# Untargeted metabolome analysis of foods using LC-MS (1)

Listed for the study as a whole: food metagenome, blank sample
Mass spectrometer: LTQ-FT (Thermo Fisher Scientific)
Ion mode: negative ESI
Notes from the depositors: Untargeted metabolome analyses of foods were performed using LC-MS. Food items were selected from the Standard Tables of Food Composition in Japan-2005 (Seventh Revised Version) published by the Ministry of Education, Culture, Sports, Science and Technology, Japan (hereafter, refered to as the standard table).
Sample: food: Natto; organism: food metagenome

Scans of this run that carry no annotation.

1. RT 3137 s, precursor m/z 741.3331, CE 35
(223.144; 32)
(241.156; 114)
(385.222; 85)
(499.297; 146)
(517.266; 1000)
(697.295; 87)
(710.364; 44)
(711.450; 23)
(722.665; 24)
(723.447; 584)

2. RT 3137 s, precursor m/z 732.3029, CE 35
(524.353; 59)
(714.349; 1000)
(715.301; 311)

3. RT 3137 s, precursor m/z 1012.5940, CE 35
(653.210; 22)
(684.254; 38)
(803.641; 24)
(834.716; 49)
(964.560; 40)
(994.551; 1000)

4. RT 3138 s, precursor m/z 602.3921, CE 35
(183.154; 29)
(208.241; 41)
(225.153; 27)
(228.189; 962)
(242.217; 176)
(243.042; 22)
(259.327; 26)
(261.183; 33)
(276.213; 255)
(277.296; 161)
(323.350; 108)
(341.281; 191)
(342.311; 53)
(346.294; 130)
(355.337; 39)
(375.323; 22)
(376.390; 24)
(390.249; 173)
(445.437; 43)
(454.438; 74)
(489.402; 98)
(501.543; 22)
(540.375; 23)
(558.479; 1000)
(559.419; 23)
(572.394; 37)
(584.468; 88)

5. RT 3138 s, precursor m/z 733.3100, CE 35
(524.294; 51)
(714.337; 1000)
(715.339; 352)

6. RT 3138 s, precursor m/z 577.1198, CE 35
(203.152; 34)
(383.240; 35)
(403.312; 23)
(447.177; 142)
(475.488; 65)
(514.408; 44)
(532.405; 1000)
(533.273; 36)
(546.313; 40)
(547.454; 35)
(558.363; 140)
(559.184; 33)

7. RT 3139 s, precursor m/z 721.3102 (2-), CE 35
(261.129; 292)
(262.271; 160)
(354.210; 43)
(355.200; 39)
(388.255; 56)
(389.253; 117)
(400.310; 52)
(446.657; 34)
(447.376; 66)
(448.401; 80)
(517.284; 56)
(518.417; 219)
(530.438; 47)
(562.482; 63)
(573.508; 36)
(574.377; 57)
(591.438; 328)
(592.380; 897)
(593.400; 76)
(618.503; 136)
(634.488; 158)
(655.338; 80)
(673.490; 65)
(677.430; 37)
(691.354; 1000)
(692.348; 198)
(703.390; 619)
(704.398; 300)

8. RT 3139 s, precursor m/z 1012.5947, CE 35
(653.794; 32)
(864.509; 31)
(964.664; 54)
(968.553; 42)
(976.576; 23)
(982.969; 21)
(994.021; 22)
(994.670; 1000)

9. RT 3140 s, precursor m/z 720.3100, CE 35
(261.250; 356)
(289.337; 25)
(354.214; 50)
(388.367; 179)
(400.242; 54)
(447.257; 140)
(517.368; 164)
(529.342; 73)
(543.398; 25)
(547.364; 24)
(561.376; 66)
(573.427; 74)
(591.326; 1000)
(592.321; 35)
(633.404; 81)
(654.452; 38)
(657.549; 27)
(658.359; 26)
(672.367; 75)
(675.310; 36)
(675.995; 21)
(690.358; 863)
(691.488; 26)
(696.129; 24)
(696.732; 55)
(701.382; 135)
(702.427; 666)
(703.463; 22)

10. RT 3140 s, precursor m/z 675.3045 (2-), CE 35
(337.274; 44)
(552.545; 21)
(606.436; 90)
(615.284; 59)
(624.495; 130)
(633.619; 28)
(645.304; 109)
(645.977; 27)
(654.466; 1000)
(973.498; 22)
(1231.578; 61)
(1291.523; 111)
(1292.609; 47)

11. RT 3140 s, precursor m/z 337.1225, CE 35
(140.990; 99)
(146.947; 180)
(164.006; 1000)
(172.026; 27)
(189.050; 248)
(245.117; 87)
(251.182; 44)
(289.103; 21)
(293.203; 210)
(295.256; 61)

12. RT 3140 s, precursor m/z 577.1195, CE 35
(166.989; 25)
(242.119; 77)
(291.259; 32)
(327.396; 27)
(401.137; 28)
(415.509; 29)
(444.434; 29)
(445.271; 22)
(447.356; 51)
(475.559; 54)
(486.845; 35)
(514.447; 54)
(532.424; 1000)
(533.429; 50)
(546.374; 25)
(558.287; 111)
(559.452; 66)
(561.315; 22)

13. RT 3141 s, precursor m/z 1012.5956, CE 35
(636.252; 30)
(653.299; 32)
(663.692; 20)
(784.532; 36)
(932.687; 23)
(964.386; 57)
(976.562; 91)
(981.252; 48)
(994.620; 1000)
(996.100; 21)

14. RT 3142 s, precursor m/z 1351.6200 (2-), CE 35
(541.735; 26)
(587.459; 38)
(673.539; 41)
(731.402; 22)
(749.443; 64)
(791.370; 30)
(817.394; 38)
(835.530; 69)
(863.611; 25)
(877.547; 108)
(881.452; 55)
(925.463; 110)
(949.354; 94)
(967.572; 182)
(985.651; 24)
(991.328; 67)
(1009.469; 42)
(1025.555; 114)
(1043.547; 170)
(1169.704; 27)
(1187.570; 354)
(1189.601; 56)
(1205.624; 1000)
(1247.627; 367)
(1273.377; 30)
(1291.542; 551)
(1309.571; 900)
(1333.566; 185)

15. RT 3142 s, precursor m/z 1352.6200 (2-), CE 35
(673.443; 58)
(749.576; 59)
(835.546; 61)
(877.463; 118)
(925.623; 92)
(949.397; 149)
(967.512; 180)
(968.604; 67)
(991.362; 78)
(1009.432; 60)
(1025.622; 132)
(1043.501; 119)
(1044.398; 64)
(1187.553; 424)
(1188.656; 140)
(1205.535; 901)
(1206.577; 366)
(1247.507; 375)
(1248.504; 148)
(1273.512; 71)
(1291.465; 538)
(1292.505; 249)
(1309.592; 1000)
(1310.674; 510)
(1333.460; 223)
(1334.402; 96)
(1393.546; 107)
(1394.609; 88)

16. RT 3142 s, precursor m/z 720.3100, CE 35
(259.198; 23)
(261.143; 382)
(282.238; 22)
(289.228; 25)
(354.218; 45)
(388.262; 208)
(400.306; 77)
(413.189; 27)
(447.280; 154)
(457.391; 21)
(517.291; 220)
(529.451; 86)
(543.283; 30)
(561.448; 87)
(573.383; 92)
(591.362; 1000)
(592.384; 30)
(633.367; 96)
(646.435; 24)
(654.357; 58)
(658.442; 21)
(690.346; 805)
(691.412; 45)
(696.473; 50)
(701.476; 117)
(702.368; 697)

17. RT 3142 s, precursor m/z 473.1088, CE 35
(267.177; 31)
(268.071; 1000)
(269.045; 562)
(323.124; 39)
(413.184; 84)

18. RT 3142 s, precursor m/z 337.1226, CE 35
(140.977; 97)
(146.990; 181)
(163.997; 1000)
(171.916; 49)
(189.078; 275)
(245.078; 110)
(251.164; 42)
(293.115; 194)
(295.113; 72)

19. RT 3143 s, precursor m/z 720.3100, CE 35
(261.161; 391)
(282.147; 35)
(289.101; 27)
(354.146; 45)
(388.267; 157)
(400.241; 63)
(413.411; 25)
(426.413; 27)
(447.287; 178)
(457.271; 25)
(476.382; 44)
(517.346; 196)
(529.395; 79)
(543.448; 20)
(561.414; 61)
(573.291; 86)
(591.355; 1000)
(592.391; 28)
(633.362; 125)
(654.432; 62)
(658.284; 36)
(672.333; 47)
(690.367; 956)
(691.437; 29)
(701.404; 63)
(702.368; 682)
(703.454; 23)

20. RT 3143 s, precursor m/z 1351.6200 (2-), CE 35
(541.615; 27)
(673.468; 29)
(719.612; 33)
(749.527; 35)
(763.510; 31)
(791.614; 28)
(817.536; 28)
(835.434; 95)
(863.430; 35)
(877.593; 106)
(881.554; 77)
(925.401; 53)
(949.378; 130)
(967.419; 157)
(1009.521; 65)
(1025.536; 154)
(1043.507; 213)
(1187.634; 407)
(1189.678; 53)
(1205.008; 38)
(1205.649; 870)
(1247.449; 452)
(1249.435; 31)
(1273.490; 44)
(1291.039; 58)
(1291.648; 685)
(1309.571; 1000)
(1333.377; 183)

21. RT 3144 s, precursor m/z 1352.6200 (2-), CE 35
(673.625; 47)
(791.489; 52)
(835.514; 87)
(877.514; 140)
(881.437; 43)
(925.490; 64)
(949.413; 109)
(967.497; 165)
(968.496; 63)
(991.287; 87)
(1009.656; 68)
(1025.553; 107)
(1043.495; 133)
(1169.668; 50)
(1187.591; 379)
(1188.539; 141)
(1189.573; 64)
(1205.555; 792)
(1206.520; 236)
(1247.478; 369)
(1248.527; 126)
(1291.521; 462)
(1292.548; 210)
(1309.516; 1000)
(1310.566; 337)
(1333.435; 215)
(1334.426; 60)
(1393.524; 114)

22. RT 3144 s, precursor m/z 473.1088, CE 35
(268.044; 1000)
(269.142; 548)
(323.173; 37)
(413.172; 89)

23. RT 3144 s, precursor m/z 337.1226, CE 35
(141.101; 118)
(147.007; 186)
(164.063; 1000)
(172.058; 38)
(189.076; 223)
(245.193; 94)
(251.208; 30)
(293.156; 169)
(295.125; 67)

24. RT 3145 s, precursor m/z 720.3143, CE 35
(225.128; 24)
(261.128; 468)
(262.183; 65)
(354.240; 59)
(388.238; 141)
(389.389; 25)
(400.280; 44)
(447.305; 150)
(448.415; 39)
(457.193; 24)
(476.222; 23)
(517.326; 224)
(518.431; 64)
(529.320; 82)
(530.431; 23)
(561.412; 56)
(562.437; 36)
(573.236; 67)
(591.310; 1000)
(592.410; 354)
(633.348; 91)
(634.468; 40)
(654.395; 74)
(672.427; 28)
(690.358; 745)
(691.458; 279)
(702.361; 602)
(703.362; 302)

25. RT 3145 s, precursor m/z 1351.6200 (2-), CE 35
(541.589; 48)
(673.533; 34)
(749.542; 53)
(791.532; 32)
(817.574; 57)
(835.542; 94)
(877.457; 121)
(881.578; 88)
(925.522; 61)
(949.541; 129)
(967.519; 242)
(991.415; 49)
(1009.518; 62)
(1025.563; 108)
(1043.454; 177)
(1085.648; 29)
(1187.511; 384)
(1189.657; 58)
(1204.928; 52)
(1205.649; 893)
(1223.616; 34)
(1247.465; 511)
(1249.694; 35)
(1273.541; 52)
(1290.922; 36)
(1291.612; 571)
(1309.660; 1000)
(1333.481; 294)

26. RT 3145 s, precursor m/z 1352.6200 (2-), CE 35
(791.546; 86)
(835.574; 95)
(877.434; 127)
(881.539; 79)
(949.365; 161)
(967.455; 187)
(968.517; 142)
(991.372; 102)
(1009.406; 106)
(1025.553; 123)
(1043.483; 198)
(1044.571; 139)
(1187.579; 370)
(1188.541; 316)
(1189.483; 82)
(1205.550; 990)
(1206.518; 480)
(1247.537; 416)
(1248.429; 241)
(1291.548; 610)
(1292.540; 464)
(1309.578; 1000)
(1310.710; 553)
(1333.480; 287)
(1334.529; 83)
(1393.577; 80)
(1394.545; 85)
(1982.011; 101)

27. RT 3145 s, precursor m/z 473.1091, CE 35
(268.046; 1000)
(269.073; 662)
(323.199; 55)
(413.256; 86)

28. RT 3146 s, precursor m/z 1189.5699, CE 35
(587.421; 31)
(605.475; 42)
(631.370; 23)
(719.515; 68)
(749.528; 33)
(763.511; 64)
(767.517; 33)
(809.400; 30)
(835.548; 28)
(863.558; 61)
(877.531; 25)
(881.599; 136)
(899.567; 53)
(907.556; 46)
(925.440; 173)
(949.443; 39)
(966.974; 39)
(967.580; 344)
(1009.522; 233)
(1025.501; 196)
(1027.448; 34)
(1043.559; 362)
(1061.519; 99)
(1129.541; 416)
(1144.541; 23)
(1147.638; 1000)
(1170.507; 61)
(1171.435; 40)

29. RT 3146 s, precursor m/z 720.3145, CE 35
(261.149; 444)
(262.152; 72)
(289.182; 42)
(354.267; 57)
(388.318; 166)
(389.356; 40)
(400.424; 67)
(426.318; 39)
(447.224; 174)
(448.350; 39)
(517.319; 185)
(518.315; 39)
(529.459; 89)
(561.258; 54)
(573.379; 51)
(574.371; 34)
(591.353; 1000)
(592.396; 392)
(633.357; 101)
(634.456; 32)
(654.477; 50)
(655.388; 43)
(658.260; 60)
(672.317; 47)
(690.361; 822)
(691.490; 328)
(702.405; 563)
(703.371; 268)

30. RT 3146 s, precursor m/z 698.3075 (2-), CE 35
(316.357; 107)
(323.381; 295)
(324.474; 99)
(341.332; 468)
(363.326; 175)
(390.352; 88)
(413.413; 170)
(443.336; 175)
(454.133; 123)
(519.329; 316)
(561.450; 101)
(569.492; 112)
(582.803; 88)
(583.587; 435)
(584.583; 241)
(586.416; 150)
(596.043; 82)
(603.790; 113)
(611.375; 174)
(642.595; 115)
(654.284; 183)
(655.434; 1000)
(657.714; 165)
(669.206; 147)
(675.235; 395)
(680.122; 150)
(681.389; 384)
(684.479; 145)

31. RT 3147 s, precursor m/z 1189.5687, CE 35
(587.587; 60)
(605.564; 45)
(719.481; 69)
(749.563; 43)
(763.497; 28)
(809.564; 27)
(863.513; 48)
(871.569; 33)
(877.505; 27)
(881.470; 155)
(899.563; 55)
(907.433; 50)
(923.556; 30)
(925.562; 143)
(949.365; 20)
(967.046; 45)
(967.707; 268)
(985.538; 26)
(1009.540; 194)
(1025.492; 168)
(1027.471; 28)
(1043.510; 216)
(1061.601; 69)
(1129.559; 317)
(1144.678; 22)
(1147.514; 1000)
(1170.681; 45)
(1171.539; 40)

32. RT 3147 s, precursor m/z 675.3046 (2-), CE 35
(277.227; 164)
(281.271; 687)
(282.238; 505)
(295.276; 113)
(299.229; 764)
(300.289; 1000)
(347.058; 127)
(390.372; 99)
(412.429; 97)
(413.365; 302)
(414.473; 157)
(446.531; 173)
(447.374; 92)
(489.535; 267)
(490.476; 523)
(508.667; 101)
(510.276; 105)
(603.863; 101)
(612.810; 100)
(623.717; 126)
(630.461; 902)
(631.519; 361)
(644.653; 310)
(645.473; 165)
(653.533; 315)
(654.442; 694)
(656.389; 323)
(657.494; 374)

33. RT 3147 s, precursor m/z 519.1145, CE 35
(164.121; 21)
(197.129; 20)
(245.245; 53)
(269.057; 112)
(372.253; 24)
(390.155; 25)
(403.180; 21)
(434.454; 28)
(473.191; 1000)
(474.356; 32)
(475.200; 95)
(500.155; 24)
(501.164; 93)

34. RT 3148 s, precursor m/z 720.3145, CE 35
(225.152; 36)
(261.207; 432)
(262.124; 41)
(354.167; 74)
(388.281; 197)
(400.165; 67)
(447.307; 165)
(448.371; 36)
(517.371; 215)
(518.437; 83)
(529.252; 62)
(530.316; 31)
(561.250; 52)
(573.284; 87)
(574.340; 42)
(591.313; 1000)
(592.299; 365)
(633.356; 93)
(634.405; 45)
(646.148; 30)
(654.375; 54)
(655.363; 35)
(658.417; 30)
(672.337; 39)
(690.384; 837)
(691.365; 345)
(702.360; 604)
(703.354; 267)

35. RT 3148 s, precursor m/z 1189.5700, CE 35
(587.457; 58)
(605.378; 22)
(631.415; 25)
(719.575; 56)
(749.419; 31)
(763.518; 53)
(767.549; 31)
(809.561; 47)
(863.532; 48)
(871.758; 28)
(877.566; 30)
(881.540; 179)
(899.488; 55)
(907.530; 53)
(923.658; 34)
(925.462; 153)
(949.543; 56)
(967.459; 354)
(989.773; 22)
(1009.583; 241)
(1025.475; 143)
(1027.601; 28)
(1043.548; 333)
(1061.651; 83)
(1129.631; 297)
(1144.922; 22)
(1147.628; 1000)
(1170.422; 29)

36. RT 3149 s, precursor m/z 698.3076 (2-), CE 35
(323.336; 333)
(339.361; 78)
(341.241; 322)
(389.526; 91)
(414.437; 75)
(428.768; 77)
(454.381; 123)
(491.415; 87)
(519.359; 166)
(524.274; 91)
(540.386; 83)
(549.784; 83)
(569.393; 76)
(574.390; 92)
(583.635; 229)
(584.554; 160)
(598.045; 118)
(619.448; 77)
(625.820; 75)
(637.490; 128)
(655.354; 1000)
(669.517; 145)
(675.788; 80)
(681.275; 722)
(682.488; 76)
(690.117; 77)
(1291.650; 107)
(1352.662; 71)

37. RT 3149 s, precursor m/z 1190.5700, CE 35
(605.411; 55)
(719.538; 79)
(749.545; 57)
(763.430; 102)
(881.588; 196)
(882.612; 96)
(899.675; 52)
(907.458; 50)
(923.512; 50)
(925.615; 177)
(926.614; 76)
(967.488; 360)
(968.521; 166)
(1009.495; 287)
(1010.506; 135)
(1025.086; 43)
(1025.742; 119)
(1026.608; 51)
(1043.555; 330)
(1044.684; 135)
(1061.538; 77)
(1062.472; 42)
(1129.545; 251)
(1130.599; 145)
(1147.522; 1000)
(1148.647; 724)
(1158.594; 53)
(1171.547; 46)

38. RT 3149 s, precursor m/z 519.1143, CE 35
(245.015; 26)
(269.088; 120)
(473.187; 1000)
(474.324; 21)
(475.357; 38)
(501.394; 25)

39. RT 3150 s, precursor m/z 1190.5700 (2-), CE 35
(587.485; 37)
(605.567; 61)
(719.481; 50)
(749.513; 42)
(763.529; 55)
(863.463; 67)
(881.558; 159)
(882.504; 68)
(899.447; 58)
(907.692; 39)
(923.318; 51)
(924.698; 36)
(925.540; 159)
(926.467; 52)
(967.466; 295)
(968.487; 88)
(1009.504; 225)
(1010.542; 103)
(1025.474; 211)
(1026.638; 100)
(1043.517; 316)
(1044.642; 128)
(1061.487; 70)
(1129.533; 241)
(1130.531; 182)
(1147.518; 1000)
(1148.482; 442)
(1171.661; 42)

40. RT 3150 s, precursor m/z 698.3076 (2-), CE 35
(323.434; 167)
(341.533; 435)
(380.372; 140)
(389.377; 161)
(397.268; 134)
(428.600; 198)
(470.510; 157)
(487.461; 209)
(501.348; 246)
(519.384; 446)
(568.535; 230)
(582.365; 151)
(583.600; 713)
(584.551; 427)
(595.216; 234)
(611.491; 195)
(637.675; 194)
(654.436; 499)
(655.544; 999)
(662.103; 236)
(668.254; 387)
(669.442; 387)
(675.369; 596)
(677.063; 190)
(680.337; 150)
(681.388; 1000)
(689.955; 148)
(913.574; 159)

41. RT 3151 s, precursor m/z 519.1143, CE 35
(245.192; 53)
(258.226; 29)
(269.105; 123)
(370.242; 20)
(434.221; 27)
(473.214; 1000)
(474.309; 44)
(475.275; 57)
(501.309; 48)

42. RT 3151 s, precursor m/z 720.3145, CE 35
(261.146; 315)
(262.223; 204)
(388.319; 129)
(389.358; 84)
(400.289; 39)
(401.357; 36)
(447.358; 69)
(448.313; 139)
(517.307; 54)
(518.349; 142)
(519.357; 47)
(529.445; 51)
(530.317; 75)
(561.268; 36)
(562.426; 41)
(574.382; 97)
(591.449; 313)
(592.384; 930)
(593.480; 191)
(634.425; 135)
(655.442; 78)
(659.511; 48)
(673.209; 56)
(690.777; 67)
(691.400; 1000)
(692.408; 284)
(703.389; 761)
(704.385; 214)

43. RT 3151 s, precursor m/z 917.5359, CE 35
(811.605; 98)
(899.531; 1000)

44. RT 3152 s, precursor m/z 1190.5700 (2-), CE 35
(587.550; 41)
(605.480; 42)
(719.495; 113)
(749.474; 68)
(763.323; 54)
(877.497; 46)
(881.606; 104)
(882.563; 110)
(899.472; 56)
(923.563; 58)
(924.702; 47)
(925.521; 99)
(926.477; 51)
(967.415; 322)
(968.457; 155)
(1008.840; 44)
(1009.475; 215)
(1010.612; 91)
(1025.509; 160)
(1026.619; 88)
(1043.545; 302)
(1044.627; 141)
(1061.435; 105)
(1062.610; 94)
(1129.535; 245)
(1130.553; 158)
(1147.548; 1000)
(1148.527; 546)

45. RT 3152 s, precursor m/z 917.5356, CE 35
(811.568; 87)
(899.497; 1000)

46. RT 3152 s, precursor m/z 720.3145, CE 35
(261.177; 396)
(262.149; 203)
(354.235; 42)
(355.302; 42)
(388.345; 113)
(389.354; 106)
(400.228; 38)
(401.288; 37)
(447.346; 81)
(448.425; 126)
(517.335; 62)
(518.466; 211)
(519.392; 34)
(529.298; 38)
(530.326; 78)
(562.343; 62)
(574.375; 66)
(591.379; 245)
(592.400; 1000)
(593.417; 208)
(634.389; 102)
(655.461; 78)
(673.475; 63)
(690.797; 128)
(691.429; 901)
(692.369; 247)
(703.405; 807)
(704.367; 227)

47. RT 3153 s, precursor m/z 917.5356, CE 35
(811.540; 25)
(812.581; 87)
(899.683; 265)
(900.494; 1000)

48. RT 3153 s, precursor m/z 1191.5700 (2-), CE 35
(606.460; 45)
(720.662; 64)
(864.548; 56)
(882.447; 138)
(900.432; 49)
(908.528; 103)
(926.607; 86)
(950.412; 45)
(967.519; 60)
(968.515; 321)
(969.444; 140)
(1009.490; 48)
(1010.565; 220)
(1011.554; 56)
(1025.853; 56)
(1026.548; 93)
(1027.546; 51)
(1043.559; 54)
(1044.517; 344)
(1045.590; 143)
(1062.566; 77)
(1129.724; 43)
(1130.536; 199)
(1131.565; 100)
(1147.504; 122)
(1148.518; 1000)
(1149.571; 403)
(1952.512; 77)

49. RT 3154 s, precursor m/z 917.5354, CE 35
(811.577; 93)
(899.553; 1000)

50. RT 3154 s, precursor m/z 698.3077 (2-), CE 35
(227.412; 46)
(285.193; 50)
(324.130; 81)
(349.159; 54)
(372.342; 48)
(428.427; 99)
(469.664; 58)
(471.181; 50)
(484.345; 78)
(512.458; 44)
(539.263; 56)
(566.478; 45)
(570.277; 83)
(582.462; 1000)
(583.565; 585)
(594.363; 70)
(615.138; 84)
(635.515; 52)
(653.198; 118)
(654.409; 130)
(655.364; 86)
(667.295; 206)
(668.205; 155)
(675.783; 69)
(679.499; 344)
(680.471; 264)
(688.544; 47)
(689.915; 44)

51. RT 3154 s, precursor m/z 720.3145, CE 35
(261.095; 333)
(262.143; 220)
(354.251; 32)
(355.221; 39)
(388.253; 76)
(389.279; 85)
(400.131; 26)
(401.247; 52)
(447.187; 110)
(448.285; 114)
(517.406; 104)
(518.326; 191)
(519.478; 36)
(530.283; 52)
(548.310; 36)
(562.406; 46)
(574.342; 40)
(591.356; 269)
(592.365; 903)
(593.428; 218)
(634.352; 129)
(655.302; 101)
(659.357; 26)
(673.547; 66)
(691.331; 1000)
(692.411; 247)
(703.367; 746)
(704.395; 221)
